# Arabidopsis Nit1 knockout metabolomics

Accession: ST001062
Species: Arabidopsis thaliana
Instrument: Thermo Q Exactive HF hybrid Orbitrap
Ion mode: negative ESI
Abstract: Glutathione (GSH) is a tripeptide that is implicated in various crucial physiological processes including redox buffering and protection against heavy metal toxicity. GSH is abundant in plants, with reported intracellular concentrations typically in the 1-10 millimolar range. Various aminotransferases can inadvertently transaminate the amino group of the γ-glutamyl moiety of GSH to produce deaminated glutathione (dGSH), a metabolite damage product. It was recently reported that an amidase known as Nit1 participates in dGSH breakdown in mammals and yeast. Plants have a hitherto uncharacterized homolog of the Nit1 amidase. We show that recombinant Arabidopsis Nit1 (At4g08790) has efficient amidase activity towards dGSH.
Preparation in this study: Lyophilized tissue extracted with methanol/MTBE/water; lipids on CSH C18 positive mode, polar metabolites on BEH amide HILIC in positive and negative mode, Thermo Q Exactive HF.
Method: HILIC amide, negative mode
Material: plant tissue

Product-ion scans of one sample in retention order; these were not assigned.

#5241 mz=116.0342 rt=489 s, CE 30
m/e|I(rel)
74.023|100
72.044|12
116.034|7

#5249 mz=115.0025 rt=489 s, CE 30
m/e|I(rel)
71.013|100
115.003|14
98.798|3
81.072|3
65.853|3

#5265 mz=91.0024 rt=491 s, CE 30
m/e|I(rel)
60.539|100
65.255|88

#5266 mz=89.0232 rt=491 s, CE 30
m/e|I(rel)
89.023|100
59.013|16
60.992|10
59.970|10
62.956|8

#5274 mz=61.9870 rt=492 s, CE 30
m/e|I(rel)
61.987|100

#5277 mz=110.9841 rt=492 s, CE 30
m/e|I(rel)
78.958|100

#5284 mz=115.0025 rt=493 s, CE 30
m/e|I(rel)
71.013|100
115.002|12

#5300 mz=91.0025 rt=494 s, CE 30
m/e|I(rel)
57.964|100
87.100|91
50.972|89
87.950|84
57.043|82
88.872|82
81.077|81
55.040|80

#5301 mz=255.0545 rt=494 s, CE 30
m/e|I(rel)
167.038|100
255.055|62
149.027|25
87.007|20
89.005|12
120.995|8
131.016|6
101.005|4
215.007|3

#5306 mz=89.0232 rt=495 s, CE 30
m/e|I(rel)
89.023|100
59.012|12
71.012|11
60.992|9

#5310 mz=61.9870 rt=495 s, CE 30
m/e|I(rel)
61.987|100

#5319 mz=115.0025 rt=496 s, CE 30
m/e|I(rel)
71.013|100
115.003|13

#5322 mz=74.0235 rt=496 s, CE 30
m/e|I(rel)
74.023|100

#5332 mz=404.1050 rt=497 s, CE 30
m/e|I(rel)
61.987|100

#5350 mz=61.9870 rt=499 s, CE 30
m/e|I(rel)
61.987|100

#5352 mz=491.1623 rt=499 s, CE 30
m/e|I(rel)
149.045|100
89.023|10
131.034|5

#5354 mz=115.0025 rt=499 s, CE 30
m/e|I(rel)
71.013|100
115.003|13
57.879|3
98.496|2
66.477|2

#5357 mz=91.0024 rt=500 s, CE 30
m/e|I(rel)
58.368|100
51.006|88
78.090|83

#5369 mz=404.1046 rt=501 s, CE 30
m/e|I(rel)
61.987|100

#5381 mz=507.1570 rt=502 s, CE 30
m/e|I(rel)
165.040|100
75.007|12
129.018|4
147.029|2

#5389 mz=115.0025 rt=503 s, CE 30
m/e|I(rel)
71.013|100
115.003|13
102.353|2

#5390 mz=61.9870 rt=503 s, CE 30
m/e|I(rel)
61.987|100

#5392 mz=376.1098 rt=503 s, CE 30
m/e|I(rel)
61.987|100

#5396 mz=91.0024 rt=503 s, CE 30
m/e|I(rel)
78.776|100
68.731|91
58.520|86

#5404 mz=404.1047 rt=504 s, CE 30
m/e|I(rel)
61.987|100

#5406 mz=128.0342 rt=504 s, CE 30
m/e|I(rel)
128.034|100
64.898|2
59.121|2
104.683|2
87.561|2
112.721|2
113.652|2
114.584|2
54.236|2

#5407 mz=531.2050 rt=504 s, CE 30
m/e|I(rel)
189.088|100
171.077|44
153.066|5
128.034|3

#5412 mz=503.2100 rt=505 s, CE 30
m/e|I(rel)
189.088|100
171.077|41
153.066|5
128.034|3

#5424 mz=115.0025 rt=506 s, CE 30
m/e|I(rel)
71.013|100
115.002|10

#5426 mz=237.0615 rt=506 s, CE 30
m/e|I(rel)
237.062|100
75.007|75
59.013|12
71.013|9
101.023|8
89.023|6
136.990|5
87.007|4
113.023|4
85.028|3
129.018|3
119.034|2
117.018|2
149.027|2
72.992|2
73.028|2

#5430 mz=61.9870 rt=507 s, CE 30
m/e|I(rel)
61.987|100

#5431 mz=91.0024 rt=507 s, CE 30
m/e|I(rel)
75.910|100
71.902|97

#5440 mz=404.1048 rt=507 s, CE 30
m/e|I(rel)
61.987|100
145.061|2

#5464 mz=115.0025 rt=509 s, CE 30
m/e|I(rel)
71.013|100
115.003|9
105.036|3
94.873|2
85.035|2

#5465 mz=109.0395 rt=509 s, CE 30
m/e|I(rel)
67.029|100
82.029|43
109.039|13
68.523|9
55.111|7

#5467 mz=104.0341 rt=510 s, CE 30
m/e|I(rel)
74.023|100
72.008|54
104.034|35

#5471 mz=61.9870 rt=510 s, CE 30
m/e|I(rel)
61.987|100

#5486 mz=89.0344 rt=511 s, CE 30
m/e|I(rel)
72.008|100
89.034|22

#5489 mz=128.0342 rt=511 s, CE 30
m/e|I(rel)
128.034|100
82.029|1
59.822|1

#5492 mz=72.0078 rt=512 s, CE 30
m/e|I(rel)
72.008|100
54.051|1
